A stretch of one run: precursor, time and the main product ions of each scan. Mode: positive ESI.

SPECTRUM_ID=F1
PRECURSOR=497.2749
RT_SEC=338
135.044	36
163.004	56
186.968	54
195.060	156
381.140	42
385.155	36
413.102	53
434.284	38
441.207	219
442.216	57
495.261	67
497.274	999

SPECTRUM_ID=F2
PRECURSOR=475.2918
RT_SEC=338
160.988	116
184.860	46
195.061	111
197.053	51
228.960	59
251.026	867
252.031	111
269.032	94
307.094	999
308.099	151
363.162	914
364.165	291
365.169	51
419.225	99
420.217	59
473.336	210

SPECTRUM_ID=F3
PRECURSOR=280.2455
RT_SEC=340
81.023	756
98.932	959
105.028	999
114.052	473
117.030	657
133.065	493

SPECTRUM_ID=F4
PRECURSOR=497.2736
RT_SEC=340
195.058	176
311.122	49
441.210	247
442.214	117
495.156	68
495.210	50
497.275	999

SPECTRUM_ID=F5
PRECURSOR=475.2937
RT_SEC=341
135.009	46
195.059	187
228.961	47
251.027	769
252.029	106
307.094	999
308.093	168
309.143	45
363.160	871
364.164	261
419.226	105
475.288	70

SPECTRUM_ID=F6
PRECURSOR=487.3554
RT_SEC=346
104.948	39
132.950	32
134.967	61
144.046	35
160.044	160
173.052	41
174.076	31
184.858	86
195.058	79
313.053	32
323.184	32
485.106	117
485.311	30
487.358	999

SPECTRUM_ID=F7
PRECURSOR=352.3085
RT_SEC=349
72.030	128
90.046	76
104.949	999
138.029	54
163.007	47
184.860	88
186.968	191
195.059	88
268.981	68
307.249	304

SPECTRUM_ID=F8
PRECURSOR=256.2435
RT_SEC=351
88.029	187
102.046	163
104.949	132
116.068	60
130.085	50
158.122	44
176.988	55
256.245	999

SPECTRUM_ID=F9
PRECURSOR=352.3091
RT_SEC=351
90.044	57
104.950	999
105.952	55
137.057	57
163.008	112
181.060	68
186.967	340
195.060	113
307.250	176
309.107	55
352.309	155

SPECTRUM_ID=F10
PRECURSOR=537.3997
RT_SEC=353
128.915	39
195.063	171
251.028	43
282.259	42
307.095	42
329.072	54
363.166	65
497.274	142
498.284	83
535.339	45
535.389	71
537.400	999

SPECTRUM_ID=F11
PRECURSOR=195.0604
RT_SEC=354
83.013	59
108.998	41
110.030	253
123.004	145
138.030	999
139.033	76
195.061	283

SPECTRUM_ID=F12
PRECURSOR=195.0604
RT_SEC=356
83.013	78
108.998	36
110.030	233
123.004	138
138.030	999
139.033	74
195.061	269

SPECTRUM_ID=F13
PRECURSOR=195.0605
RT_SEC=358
83.013	68
108.997	38
110.030	233
123.004	127
138.030	999
139.033	52
195.061	285

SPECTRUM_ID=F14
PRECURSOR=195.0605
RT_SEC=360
83.013	63
108.998	34
110.030	234
123.004	134
138.030	999
139.033	79
195.061	290

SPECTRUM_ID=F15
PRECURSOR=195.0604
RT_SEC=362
83.013	75
108.998	38
110.030	248
123.004	123
138.030	999
139.033	59
195.061	277

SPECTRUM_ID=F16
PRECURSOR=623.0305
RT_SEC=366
184.862	65
195.061	51
289.922	71
329.941	36
331.942	42
349.946	43
393.963	103
395.956	47
413.970	146
415.962	113
455.982	142
475.988	165
477.982	277
540.004	765
541.005	92
558.015	210
559.013	38
623.034	999

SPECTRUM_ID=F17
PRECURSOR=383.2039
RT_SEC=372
104.949	105
134.968	57
138.030	62
184.861	227
195.060	161
202.055	43
211.077	46
301.196	999
302.195	183
307.131	40
339.313	144
381.173	50
381.216	47
381.260	40

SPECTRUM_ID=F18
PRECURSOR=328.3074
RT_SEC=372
72.029	168
88.028	43
90.046	190
104.950	78
160.987	35
184.861	279
185.862	44
283.246	999
284.251	261
310.086	31
310.291	39
328.307	127

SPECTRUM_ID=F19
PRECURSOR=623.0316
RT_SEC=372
184.862	56
193.058	50
195.061	84
247.913	61
289.923	39
331.943	60
391.970	43
393.960	109
395.962	39
413.967	160
415.965	97
455.978	128
457.976	54
475.983	122
476.997	58
477.984	307
478.981	62
495.988	38
540.003	841
541.003	77
558.013	285
621.366	41
621.424	40
623.032	999

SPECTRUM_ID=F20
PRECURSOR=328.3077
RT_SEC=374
72.030	100
90.046	107
184.860	300
185.858	48
283.245	999
284.249	220
328.305	119

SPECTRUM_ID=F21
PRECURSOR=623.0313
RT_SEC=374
125.953	52
184.860	51
195.061	75
289.926	64
291.920	43
311.933	53
331.941	105
351.948	76
393.957	109
413.971	132
415.963	141
455.978	121
457.976	72
475.987	154
477.979	230
540.005	819
540.997	48
558.013	264
559.012	45
602.037	58
620.465	42
623.030	999

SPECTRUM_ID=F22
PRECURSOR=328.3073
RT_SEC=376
72.029	133
90.043	45
104.951	42
184.860	300
185.861	62
283.247	999
284.250	247
310.298	51
328.308	73

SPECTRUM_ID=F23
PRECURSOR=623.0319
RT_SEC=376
184.860	90
195.061	49
269.922	72
289.927	94
329.948	40
331.942	89
333.934	37
351.948	39
373.951	40
393.963	108
413.963	99
415.966	141
416.947	45
455.980	141
457.983	37
475.990	132
477.984	421
478.987	52
496.001	42
540.004	760
541.009	75
558.013	340
559.013	42
602.020	36
623.032	999

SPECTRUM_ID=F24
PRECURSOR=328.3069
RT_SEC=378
71.036	40
72.030	75
80.900	81
90.044	69
136.025	40
184.860	478
185.860	73
283.247	999
284.249	175
310.297	61
328.308	141

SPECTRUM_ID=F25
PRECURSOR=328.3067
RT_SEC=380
80.902	55
85.053	91
90.046	66
95.039	95
104.947	120
184.861	675
217.083	60
283.245	999
284.250	222
310.296	76
326.094	54
328.302	127

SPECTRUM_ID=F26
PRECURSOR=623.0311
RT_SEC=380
104.947	33
184.860	85
195.059	57
290.975	46
331.938	89
333.941	36
351.945	41
352.931	34
393.962	83
395.958	40
413.967	46
415.961	75
455.978	104
457.980	34
475.989	110
477.980	173
540.002	815
541.006	59
558.016	314
559.009	46
602.025	33
623.032	999

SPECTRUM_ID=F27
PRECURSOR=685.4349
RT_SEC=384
160.004	56
184.859	230
195.061	132
228.960	55
242.829	56
284.801	60
337.091	56
346.776	223
348.777	63
384.784	52
519.260	103
520.259	105
685.440	999

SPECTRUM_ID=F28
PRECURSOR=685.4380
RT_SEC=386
134.967	49
160.006	54
184.859	129
195.061	94
200.837	48
284.798	56
347.772	51
519.257	221
520.277	72
682.283	49
682.428	49
683.489	56
685.436	999

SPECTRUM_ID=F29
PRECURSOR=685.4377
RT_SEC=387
184.861	138
185.864	41
195.059	69
519.251	119
520.259	44
629.380	64
685.438	999

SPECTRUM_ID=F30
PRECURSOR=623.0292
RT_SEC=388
120.946	41
152.035	39
160.042	66
174.061	47
184.858	197
195.060	66
228.965	37
284.796	51
291.921	55
292.157	77
294.176	43
296.195	38
310.162	51
324.180	39
329.941	43
333.931	36
346.775	85
351.948	37
365.113	36
393.959	201
413.970	82
415.972	84
455.978	98
475.980	73
477.985	397
478.984	63
540.003	976
541.001	94
558.014	327
577.390	47
581.432	46
602.026	52
604.445	37
621.410	59
621.496	36
623.030	999

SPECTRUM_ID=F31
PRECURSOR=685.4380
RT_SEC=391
184.862	68
195.061	37
284.794	61
346.775	61
519.255	102
520.255	45
683.433	40
685.436	999

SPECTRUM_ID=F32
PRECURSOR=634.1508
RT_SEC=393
160.046	40
184.861	49
195.059	85
196.067	45
225.034	45
242.827	31
284.797	45
301.045	42
329.232	105
357.061	51
493.371	999
494.374	452
495.378	79
549.280	31
553.400	60
631.400	47
631.456	36
631.510	39
634.154	435

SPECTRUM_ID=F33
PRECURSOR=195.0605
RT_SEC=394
83.013	82
108.998	34
110.030	250
123.004	123
138.030	999
139.033	65
195.060	291

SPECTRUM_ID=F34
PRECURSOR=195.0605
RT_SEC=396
83.013	58
108.998	38
110.030	226
123.004	119
138.030	999
139.033	58
195.060	286

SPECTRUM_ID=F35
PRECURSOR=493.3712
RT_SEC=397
104.952	73
160.040	104
184.859	295
195.059	68
266.871	44
329.229	107
491.335	44
493.370	999

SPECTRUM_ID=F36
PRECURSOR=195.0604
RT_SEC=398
83.012	57
108.998	39
110.030	239
123.003	110
138.030	999
139.033	74
195.060	285

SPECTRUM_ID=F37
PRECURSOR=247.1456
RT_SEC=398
83.011	76
124.048	999
125.054	78
148.055	100
165.083	119
184.859	114
185.862	54

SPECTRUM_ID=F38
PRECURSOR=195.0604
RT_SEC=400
83.012	64
110.029	257
123.004	132
138.030	999
139.033	66
195.060	275

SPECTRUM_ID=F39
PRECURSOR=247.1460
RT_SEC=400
80.898	54
107.018	146
107.925	79
124.048	999
125.044	90
148.052	103
165.082	83
245.106	50

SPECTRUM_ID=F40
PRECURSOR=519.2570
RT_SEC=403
134.967	21
160.042	19
176.039	42
184.861	105
186.969	19
237.009	23
305.112	21
361.184	69
417.241	58
517.217	19
517.374	28
517.459	25
519.257	999

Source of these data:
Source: Pseudomonas fluorescens
Mass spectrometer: impact HD
Study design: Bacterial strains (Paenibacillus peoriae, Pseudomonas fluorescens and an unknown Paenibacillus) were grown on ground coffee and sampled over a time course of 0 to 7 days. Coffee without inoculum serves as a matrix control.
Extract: 50% methanol in water
Material: ground coffee culture extract
Time: day 0
Title: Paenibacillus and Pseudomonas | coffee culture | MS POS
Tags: Coffee, Microbial culture
MassIVE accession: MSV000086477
